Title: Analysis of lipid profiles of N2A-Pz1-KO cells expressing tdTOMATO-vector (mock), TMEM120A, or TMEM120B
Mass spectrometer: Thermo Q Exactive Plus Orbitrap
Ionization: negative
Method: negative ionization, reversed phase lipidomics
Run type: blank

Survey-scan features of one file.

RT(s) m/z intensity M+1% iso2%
1159 488.383 2.1e4 - -
1159 213.025 2.2e4 - -
1159 314.893 2.0e4 - -
1160 257.176 3.1e4 - -
1160 665.355 2.0e4 - -
1160 633.036 1.9e4 - -
1160 287.150 2.4e4 - -
1161 213.015 2.2e4 - -
1161 287.040 1.9e4 - -
1162 239.129 8.0e4 - -
1162 201.150 2.4e4 - -
1162 625.919 2.0e4 - -
1162 273.098 2.7e4 - -
1163 422.937 2.5e4 - -
1163 283.228 2.4e4 - -
1163 511.972 2.1e4 - -
1163 655.943 2.4e4 - -
1163 383.013 2.3e4 - -
1164 708.896 2.4e4 - -
1164 316.059 2.3e4 - -
1164 595.922 2.2e4 - -
1164 227.129 2.2e4 - -
1164 320.902 2.7e4 - -
1164 236.947 2.4e4 - -
1164 611.277 1.9e4 - -
1165 307.027 3.2e4 - -
1165 405.924 3.0e4 - -
1165 309.205 2.9e4 - -
1165 482.298 2.5e4 - -
1165 301.166 2.1e4 - -
1165 245.103 2.1e4 - -
1166 341.270 2.5e4 - -
1166 363.985 2.3e4 - -
1166 210.038 2.1e4 - -
1166 264.161 2.1e4 - -
1166 346.883 2.1e4 - -
1166 425.912 2.1e4 - -
1166 432.050 1.9e4 - -
1167 239.129 7.9e4 - -
1167 211.064 4.1e4 - -
1167 343.998 2.3e4 - -
1167 261.038 2.2e4 - -
1167 619.923 4.2e4 - -
1167 583.245 2.5e4 - -
1167 418.326 2.3e4 - -
1167 407.007 2.0e4 - -
1167 213.077 2.0e4 - -
1167 371.905 1.9e4 - -
1168 239.096 5.1e4 - -
1168 571.991 2.3e4 - -
1169 512.949 2.8e4 - -
1169 231.124 1.9e4 - -
1169 348.943 1.9e4 - -
1169 651.912 4.2e4 - -
1170 269.088 3.0e4 - -
1170 383.317 1.9e4 - -
1170 464.015 1.9e4 - -
1170 410.982 1.9e4 - -
1170 253.145 2.6e4 - -
1170 489.898 2.1e4 - -
1171 239.096 4.9e4 - -
1171 434.865 2.1e4 - -
1171 223.134 2.8e4 - -
1171 449.956 2.6e4 - -
1171 529.038 2.5e4 - -
1171 202.940 2.3e4 - -
1171 439.379 2.1e4 - -
1171 225.186 1.9e4 - -
1172 531.469 3.4e4 - -
1172 233.043 2.5e4 - -
1172 433.045 2.2e4 - -
1172 655.943 2.1e4 - -
1172 788.977 2.0e4 - -
1172 420.243 5.5e4 - -
1172 340.987 2.4e4 - -
1172 548.913 2.4e4 - -
1172 216.956 2.1e4 - -
1172 343.176 2.0e4 - -
1173 475.030 2.7e4 - -
1173 573.073 2.7e4 - -
1173 313.079 2.2e4 - -
1173 267.055 2.2e4 - -
1173 487.928 2.0e4 - -
1173 556.981 1.9e4 - -
1173 319.864 2.4e4 - -
1173 422.207 2.3e4 - -
1173 314.893 1.9e4 - -
1173 671.007 1.9e4 - -
1174 239.987 2.4e4 - -
1174 498.171 2.1e4 - -
1174 269.176 2.1e4 - -
1174 422.937 2.0e4 - -
1174 536.994 3.3e4 - -
1174 407.060 2.0e4 - -
1174 564.959 2.0e4 - -
1175 239.129 7.5e4 - -
1175 425.276 2.6e4 - -
1175 236.947 2.1e4 - -
1175 645.261 2.1e4 - -
1175 465.016 2.0e4 - -
